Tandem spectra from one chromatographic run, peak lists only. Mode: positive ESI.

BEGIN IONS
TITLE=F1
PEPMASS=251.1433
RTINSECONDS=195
91.0105 27
93.0271 24
95.0080 29
95.0431 35
105.0281 42
119.0482 24
121.0636 28
123.0428 26
131.0492 29
133.0652 33
139.0042 66
147.0830 35
151.0428 33
155.0547 33
177.0598 24
179.0397 46
195.0747 100
231.1131 24
END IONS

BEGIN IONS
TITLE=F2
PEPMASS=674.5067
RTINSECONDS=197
99.0389 6
115.0369 11
117.0527 100
118.0553 5
131.0347 6
133.0501 6
157.0898 7
175.1035 72
176.1082 7
233.1534 37
234.1566 6
291.1991 12
317.1571 5
335.2057 6
346.1180 7
348.1190 5
657.4827 7
674.5067 9
END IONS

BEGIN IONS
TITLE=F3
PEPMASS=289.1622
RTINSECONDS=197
145.0675 9
173.0665 9
185.1050 7
200.1301 5
201.0649 8
213.1029 13
228.1283 8
243.1532 100
244.1564 16
271.1506 22
272.1539 5
END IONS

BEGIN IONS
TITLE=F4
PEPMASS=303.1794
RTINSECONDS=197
95.0425 22
119.0474 21
123.0433 72
133.0656 29
135.0448 19
145.0679 21
147.0470 22
148.0544 19
151.0428 100
157.0694 24
159.0854 26
161.0650 26
165.0606 17
175.0826 22
189.0998 32
207.1124 28
229.0996 17
303.1807 71
END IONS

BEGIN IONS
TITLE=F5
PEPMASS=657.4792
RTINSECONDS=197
89.0162 34
115.0373 16
117.0534 100
133.0503 61
161.0657 18
175.1036 51
177.0838 22
203.0815 17
276.1784 48
295.1730 19
295.2094 29
311.1457 54
317.1580 53
335.2081 28
346.1198 59
348.1176 31
361.2266 16
655.3784 36
END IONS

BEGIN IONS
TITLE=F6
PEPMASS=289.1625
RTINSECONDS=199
145.0679 10
171.0869 5
173.0667 9
185.1051 8
186.1116 4
200.1304 5
201.0656 7
213.1028 15
214.1105 11
228.1279 10
243.1533 100
244.1574 17
271.1510 20
272.1534 5
END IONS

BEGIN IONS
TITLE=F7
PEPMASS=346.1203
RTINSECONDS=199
95.0424 26
107.0450 26
119.0476 29
145.0684 25
154.9931 30
173.0670 21
187.1196 44
189.1011 20
195.0303 87
211.0646 33
212.0594 100
213.0595 39
223.0533 64
243.1530 30
254.0735 48
268.1255 29
271.1515 20
346.1205 51
END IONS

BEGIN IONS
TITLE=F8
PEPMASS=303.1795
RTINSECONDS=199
95.0429 39
105.0284 20
119.0469 26
123.0433 67
131.0495 21
133.0654 44
143.0511 25
145.0667 27
147.0476 19
151.0423 100
157.0690 23
159.0853 41
161.0645 36
173.1035 19
189.1001 38
207.1132 43
229.1005 20
303.1791 83
END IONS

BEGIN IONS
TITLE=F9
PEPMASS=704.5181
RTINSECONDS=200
86.9998 6
89.0157 51
131.0347 6
133.0502 100
134.0542 8
175.0680 5
177.0831 47
178.0873 4
195.0963 8
221.1159 8
239.1281 13
283.1575 11
327.1884 11
371.2167 7
704.5188 7
END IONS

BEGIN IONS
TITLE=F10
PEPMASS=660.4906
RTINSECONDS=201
86.9998 5
89.0156 51
97.0601 4
131.0337 6
133.0502 100
134.0541 6
175.0691 5
177.0829 33
195.0959 7
221.1173 6
239.1279 9
283.1583 8
317.1976 7
327.1866 4
335.2077 5
657.3700 4
658.4050 4
658.4429 4
END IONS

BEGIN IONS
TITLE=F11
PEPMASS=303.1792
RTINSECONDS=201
95.0429 27
105.0293 19
123.0431 58
131.0495 20
133.0653 28
145.0679 19
147.0475 21
151.0427 100
157.0696 20
159.0855 22
161.0649 24
175.0823 20
189.0998 30
207.1127 25
243.0826 21
258.1076 31
271.0805 21
303.1804 44
END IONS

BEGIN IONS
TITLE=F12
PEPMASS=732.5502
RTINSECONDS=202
99.0386 6
115.0364 15
117.0524 100
118.0559 7
157.0904 5
175.1037 68
176.1064 7
233.1530 40
291.2005 9
296.2773 6
315.1802 7
323.1271 12
341.1390 13
359.1519 7
377.2185 5
377.2488 5
381.1378 12
732.5487 14
END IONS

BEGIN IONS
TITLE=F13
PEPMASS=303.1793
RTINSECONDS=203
105.0306 11
119.0480 10
123.0431 10
131.0491 10
133.0669 10
145.0683 14
151.0431 14
157.0678 10
159.0835 10
242.0765 13
243.0831 84
244.0854 19
258.1078 100
259.1131 18
271.0814 55
272.0868 11
286.1047 58
301.1636 26
END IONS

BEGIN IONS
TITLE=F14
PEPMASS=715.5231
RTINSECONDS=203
102.9979 30
115.0358 38
117.0526 93
133.0493 41
165.0977 21
175.1037 66
315.1836 39
327.2007 38
341.1407 24
357.1966 29
359.2083 43
361.2247 22
363.2277 21
371.1877 24
381.1352 100
397.1321 42
398.1350 22
713.4185 30
END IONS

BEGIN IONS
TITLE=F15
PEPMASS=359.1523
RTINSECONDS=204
91.0111 9
105.0290 100
106.0322 10
191.0589 12
204.0668 13
217.0773 27
218.0487 24
219.0561 14
219.0933 11
232.0660 17
245.0752 63
246.0780 12
280.1076 9
281.1137 16
295.1306 10
305.1176 12
323.1286 24
357.2495 51
END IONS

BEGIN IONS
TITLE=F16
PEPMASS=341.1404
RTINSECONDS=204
91.0099 25
95.0419 31
105.0294 100
107.0449 28
109.0609 30
119.0472 29
123.0786 28
133.0650 37
135.0813 34
147.0831 25
149.0983 27
151.1155 24
157.0712 21
168.0721 31
217.0780 22
218.0496 27
240.2117 23
245.0745 56
END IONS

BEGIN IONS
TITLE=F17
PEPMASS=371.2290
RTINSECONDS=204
283.2459 100
284.2499 20
371.2296 44
END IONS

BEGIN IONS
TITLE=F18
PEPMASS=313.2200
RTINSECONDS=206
79.0079 11
81.0244 12
91.0116 9
95.0427 13
107.0445 17
109.0610 24
119.0461 11
121.0640 11
133.0652 12
135.0829 15
137.0611 19
147.0834 11
149.0989 10
151.0428 11
187.0843 11
249.1993 18
311.1870 11
313.2209 100
END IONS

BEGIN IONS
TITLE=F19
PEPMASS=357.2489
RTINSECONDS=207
81.0247 6
91.0117 5
93.0281 5
95.0430 8
104.9928 5
105.0291 8
107.0450 7
109.0615 8
121.0638 7
123.0453 4
123.0796 6
133.0664 7
135.0820 8
147.0833 7
161.1012 5
163.1165 4
225.1620 15
357.2494 100
END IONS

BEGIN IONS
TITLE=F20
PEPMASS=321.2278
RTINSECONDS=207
95.0430 4
102.9980 5
107.0451 5
109.0255 7
109.0611 6
122.0346 5
123.0425 7
135.0451 12
137.0612 5
147.0832 4
149.0633 6
151.0789 100
152.0824 11
301.1827 8
303.2155 6
321.2275 38
END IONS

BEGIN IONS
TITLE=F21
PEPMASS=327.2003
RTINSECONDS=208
98.9414 8
103.0132 9
104.9930 15
105.0298 4
131.0132 71
191.0567 8
209.0713 100
210.0760 8
327.2008 41
END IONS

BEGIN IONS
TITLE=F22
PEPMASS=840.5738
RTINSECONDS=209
86.9971 13
89.0160 73
131.0351 40
133.0498 100
145.0907 14
147.0466 19
177.0837 75
221.1234 18
233.1674 56
234.1686 27
237.1246 21
265.1440 15
277.1986 83
313.2226 12
316.2711 16
319.2109 21
837.5594 66
838.5624 32
END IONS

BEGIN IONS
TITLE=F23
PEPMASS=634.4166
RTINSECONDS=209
86.9996 18
89.0156 11
102.9979 100
121.0268 23
131.0347 19
133.0503 22
147.0332 25
165.0609 34
175.0674 19
191.0659 12
209.0921 11
233.1676 74
234.1716 12
235.0960 13
277.1982 92
278.2016 16
321.2271 10
634.4173 25
END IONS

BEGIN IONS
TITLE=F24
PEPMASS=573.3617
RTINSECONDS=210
86.9998 27
89.0158 29
102.9978 88
121.0272 51
131.0349 21
133.0502 44
135.0449 15
147.0469 38
149.0644 11
165.0607 39
175.0671 13
177.0837 12
209.0926 15
233.1674 100
234.1700 12
277.1985 89
278.2019 13
573.3591 9
END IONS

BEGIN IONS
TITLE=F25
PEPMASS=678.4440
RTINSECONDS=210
89.0160 26
102.9989 88
133.0509 58
147.0345 21
177.0849 42
184.0467 27
221.1300 27
233.1693 50
277.1976 100
278.1760 28
313.2191 37
319.2079 28
361.2201 29
365.1234 34
421.2217 40
675.4254 26
676.4293 23
678.4498 97
END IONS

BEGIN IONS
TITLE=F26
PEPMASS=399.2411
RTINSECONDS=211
83.0406 10
98.9419 53
101.0546 28
105.0292 6
116.9566 4
121.0271 9
124.9626 23
142.9763 41
145.0674 21
165.0597 6
199.0468 100
200.0511 9
243.0781 4
296.2777 15
299.1473 14
311.2789 81
312.2825 20
397.2469 13
END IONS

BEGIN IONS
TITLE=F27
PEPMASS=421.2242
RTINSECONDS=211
141.0546 4
146.9483 56
148.9909 4
164.9621 3
203.0192 9
221.0311 32
321.1295 75
322.1323 9
419.2312 11
421.2241 100
END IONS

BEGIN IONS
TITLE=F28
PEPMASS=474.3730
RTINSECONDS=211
144.0674 6
236.1272 100
237.1310 13
456.3610 14
457.3666 5
474.3735 69
END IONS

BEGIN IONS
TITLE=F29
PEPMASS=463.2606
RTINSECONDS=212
91.0101 3
121.0615 2
133.0314 3
133.0661 2
167.0551 2
170.0241 3
177.0835 2
193.0742 13
194.0779 5
200.1165 2
217.0762 2
221.0736 3
405.2558 4
407.1936 3
460.2926 3
461.2777 5
461.3159 5
463.2607 100
END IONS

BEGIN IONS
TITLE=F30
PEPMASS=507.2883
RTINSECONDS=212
89.0148 6
105.0290 9
107.0468 3
109.0605 3
119.0107 4
123.0431 4
133.0502 4
147.0837 3
149.0991 5
173.1010 5
177.0872 3
221.0628 4
241.1988 3
449.2739 6
450.2886 3
504.3523 67
505.3557 27
507.2881 100
END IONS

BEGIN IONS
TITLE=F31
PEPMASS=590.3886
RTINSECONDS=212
102.9974 7
133.0508 7
144.0675 10
162.0817 4
165.0611 4
233.1678 6
236.1267 18
277.1986 5
319.2094 5
332.1565 16
350.1682 43
351.1697 6
456.3602 6
474.3750 29
475.3762 7
570.3992 8
587.3469 6
588.4102 100
END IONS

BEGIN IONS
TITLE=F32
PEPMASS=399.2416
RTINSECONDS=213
109.0612 5
119.0477 5
145.0675 15
296.2784 12
311.2791 100
312.2838 20
397.2469 24
END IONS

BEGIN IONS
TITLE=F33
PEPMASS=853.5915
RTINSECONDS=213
86.9992 1
89.0168 1
117.0526 1
133.0496 3
145.0896 1
175.0658 1
175.1035 1
177.0832 1
247.1848 1
324.3134 1
393.2607 1
481.2746 1
495.2622 1
497.2740 1
527.1980 1
850.5640 1
851.5804 8
853.5917 100
END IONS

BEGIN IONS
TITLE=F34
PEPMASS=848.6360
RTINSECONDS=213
89.0159 25
115.0369 32
117.0525 100
133.0498 24
157.0898 15
175.1028 56
177.0839 14
207.1101 7
233.1543 28
291.2031 12
324.3108 28
459.2999 7
481.2781 13
485.1679 12
489.2024 10
845.5267 9
846.5368 13
848.6394 11
END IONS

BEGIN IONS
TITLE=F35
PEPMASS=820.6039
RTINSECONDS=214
87.0000 7
89.0151 31
115.0340 5
133.0502 100
134.0547 5
175.0675 7
177.0827 57
178.0863 4
221.1151 10
265.1454 4
309.1746 5
324.3142 8
383.1951 5
517.2415 5
635.3835 21
636.3894 7
820.6060 19
END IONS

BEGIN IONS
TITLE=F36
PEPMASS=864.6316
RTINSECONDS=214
87.0003 18
89.0143 19
117.0526 11
131.0331 15
133.0509 100
177.0808 27
324.3130 61
325.3187 18
383.2021 15
427.3853 13
503.2887 14
679.4110 19
680.4163 14
781.5291 21
860.5477 13
861.5532 42
862.5432 27
864.6357 43
END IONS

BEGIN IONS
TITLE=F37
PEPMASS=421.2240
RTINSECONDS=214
89.0159 14
95.0421 16
102.9971 24
123.0427 13
128.9816 100
138.9690 14
143.0504 11
146.9477 14
156.9802 11
165.0936 11
180.9786 46
185.0549 63
321.1327 14
383.1934 19
419.2346 28
419.2656 18
419.3030 16
421.2263 26
END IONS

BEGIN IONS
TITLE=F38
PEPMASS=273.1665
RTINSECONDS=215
129.0334 4
157.0694 19
175.0824 4
185.0688 10
197.1062 9
212.1312 19
225.1043 34
226.1088 10
227.1566 10
240.1293 37
241.1330 7
255.1544 100
256.1581 17
273.1662 15
END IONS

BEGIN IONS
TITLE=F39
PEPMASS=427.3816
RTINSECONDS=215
324.3119 100
325.3156 24
END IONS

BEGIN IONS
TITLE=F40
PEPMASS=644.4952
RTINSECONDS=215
89.0157 52
133.0502 100
134.0550 7
175.0671 5
177.0831 39
221.1150 9
415.2437 4
459.2741 31
460.2783 7
641.4026 5
642.4891 6
644.4941 10
END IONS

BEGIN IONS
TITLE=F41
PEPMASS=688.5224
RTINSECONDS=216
89.0157 52
131.0332 10
133.0501 68
145.0867 13
177.0838 38
184.0470 32
236.1281 26
327.2365 43
355.2314 11
391.2748 11
450.2652 31
456.3600 16
474.3743 63
475.3797 14
503.3011 15
669.4728 14
685.4421 100
686.4604 43
END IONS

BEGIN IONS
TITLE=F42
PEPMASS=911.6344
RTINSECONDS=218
89.0160 2
117.0517 2
133.0503 4
175.1051 1
176.1071 1
177.0832 2
213.1950 1
221.1157 1
257.2285 1
892.6367 1
907.5941 1
908.6623 2
909.6189 3
911.6346 100
END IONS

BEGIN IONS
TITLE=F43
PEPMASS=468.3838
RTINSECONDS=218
81.0230 9
89.0162 47
95.0417 11
109.0614 9
119.0490 9
121.0637 14
123.0785 15
133.0509 44
135.0824 9
144.0141 14
147.0807 11
149.0628 9
151.1167 12
161.1013 11
177.0835 17
283.1572 22
465.3025 100
466.3040 27
END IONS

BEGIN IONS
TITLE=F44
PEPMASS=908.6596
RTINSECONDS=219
86.9998 11
89.0157 57
117.0528 30
133.0505 100
134.0531 9
161.0857 7
169.1631 13
175.1033 12
177.0829 60
178.0875 7
213.1969 11
221.1154 15
257.2277 17
301.2570 12
413.2778 8
825.5550 8
891.6380 12
908.6588 42
END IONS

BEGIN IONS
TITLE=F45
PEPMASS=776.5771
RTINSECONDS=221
85.0558 10
86.9999 11
89.0158 66
117.0522 10
133.0502 100
134.0541 8
169.1640 20
177.0833 48
213.1984 7
221.1156 14
226.1928 9
257.2281 18
265.1480 7
301.2595 9
369.2540 10
693.4771 11
759.5513 13
776.5784 30
END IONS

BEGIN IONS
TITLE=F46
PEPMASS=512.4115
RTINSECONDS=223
71.0379 6
85.0563 16
89.0157 85
90.0195 5
117.0530 6
133.0503 100
134.0541 9
169.1651 12
177.0833 39
213.1966 6
221.1144 5
239.1268 5
257.2281 10
283.1582 6
301.2568 5
327.1873 14
495.3837 12
END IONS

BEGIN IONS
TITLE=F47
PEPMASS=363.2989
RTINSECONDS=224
69.0226 4
71.0371 12
85.0563 24
89.0161 100
90.0200 5
99.0756 5
107.0296 7
133.0499 41
151.0638 10
177.0821 5
195.0971 10
END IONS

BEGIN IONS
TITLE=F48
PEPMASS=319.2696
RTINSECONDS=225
71.0374 14
85.0569 34
89.0159 100
90.0177 5
91.0087 6
93.0257 4
99.0734 5
107.0452 10
109.0602 6
119.0485 6
123.0435 7
133.0506 15
135.0472 8
147.0831 8
149.0621 6
149.1005 6
151.0785 25
163.0802 5
END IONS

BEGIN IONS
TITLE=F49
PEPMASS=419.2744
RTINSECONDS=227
85.0190 9
89.0159 14
95.0436 14
107.0450 13
109.0254 23
109.0617 11
110.0333 13
119.0468 17
141.0572 35
143.0369 9
149.0995 10
187.0140 16
201.1409 17
227.1791 9
251.0263 100
360.1591 12
387.2503 15
417.2918 9
END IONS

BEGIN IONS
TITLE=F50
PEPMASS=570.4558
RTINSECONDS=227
89.0158 64
133.0504 100
134.0546 6
177.0831 43
221.1151 6
239.1266 5
327.1866 8
371.2164 41
372.2213 7
END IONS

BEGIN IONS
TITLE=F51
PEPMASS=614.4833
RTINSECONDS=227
89.0155 49
117.0522 4
133.0505 100
134.0540 7
144.0126 6
177.0836 42
183.1831 5
221.1165 9
371.2184 7
415.2458 26
416.2463 4
611.3416 6
END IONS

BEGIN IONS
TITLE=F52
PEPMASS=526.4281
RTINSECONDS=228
89.0156 60
133.0501 100
134.0539 5
177.0833 36
239.1269 5
283.1570 9
327.1875 43
328.1932 8
END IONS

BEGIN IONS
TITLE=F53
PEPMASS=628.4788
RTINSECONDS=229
144.0682 4
236.1273 25
237.1300 3
372.2272 6
390.2389 29
391.2428 6
456.3623 7
457.3665 2
474.3734 45
475.3766 12
476.3788 2
628.4786 100
END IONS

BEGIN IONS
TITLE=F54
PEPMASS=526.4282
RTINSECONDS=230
85.0567 9
89.0157 69
90.0206 9
109.0604 4
133.0503 100
134.0540 8
177.0831 40
183.1832 5
221.1173 5
239.1282 4
283.1593 7
327.1881 23
328.1914 5
509.4031 9
END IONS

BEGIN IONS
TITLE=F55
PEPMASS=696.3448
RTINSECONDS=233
337.0103 9
393.0757 20
525.1763 24
526.1788 7
581.2412 100
582.2454 24
583.2468 6
637.3055 58
638.3091 21
639.3131 4
659.2889 33
660.2932 6
693.4619 6
END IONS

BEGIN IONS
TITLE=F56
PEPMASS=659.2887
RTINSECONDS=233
89.0159 12
133.0503 10
144.0683 6
177.0826 6
236.1272 38
402.2429 7
420.2513 29
421.2541 9
456.3646 10
474.3739 69
475.3760 22
583.2478 11
626.4581 9
628.4755 8
656.4634 6
657.3746 9
657.4573 7
659.2899 100
END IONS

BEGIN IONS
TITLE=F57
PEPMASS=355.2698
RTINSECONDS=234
83.0404 6
95.0425 8
109.0585 8
116.0328 9
121.0625 13
123.0423 7
123.0802 7
135.0817 15
149.1009 6
200.2138 17
247.2224 10
268.2505 5
299.1854 7
311.1480 7
338.3300 22
341.2002 20
353.2530 8
355.2697 100
END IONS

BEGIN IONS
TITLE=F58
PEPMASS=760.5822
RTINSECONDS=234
71.0375 7
85.0565 10
86.9991 6
89.0157 57
117.0528 10
131.0346 7
133.0501 100
134.0537 8
177.0831 56
184.0448 7
197.1993 12
221.1157 12
241.2321 7
285.2613 17
329.2916 11
743.5567 16
744.5598 6
760.5837 33
END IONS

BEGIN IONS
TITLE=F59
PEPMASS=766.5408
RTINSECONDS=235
89.0153 5
101.0198 2
104.0665 1
133.0500 5
145.0897 1
147.0802 1
157.0896 1
177.0798 4
184.0458 4
195.0817 2
221.1124 1
255.2103 1
750.5824 2
763.4851 2
763.5248 3
763.6182 2
764.5358 2
766.5400 100
END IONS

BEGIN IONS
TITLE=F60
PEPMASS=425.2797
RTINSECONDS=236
86.9998 6
95.0444 3
107.0446 2
109.0598 2
123.0777 2
133.0294 8
135.0828 2
141.0584 2
147.0811 2
148.9907 7
191.1528 2
200.2137 2
315.1045 2
343.1176 4
369.2867 2
371.2319 2
423.2824 5
425.2794 100
END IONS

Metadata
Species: Pseudo-nitzschia multistriata
Mass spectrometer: impact HD
Preparation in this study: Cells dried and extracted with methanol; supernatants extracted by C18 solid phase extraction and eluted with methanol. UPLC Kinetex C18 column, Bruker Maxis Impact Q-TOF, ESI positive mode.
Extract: methanol; C18 solid phase extraction
Material: culture supernatant (exometabolome)
Title: Pseudo-nitzschia multistriata
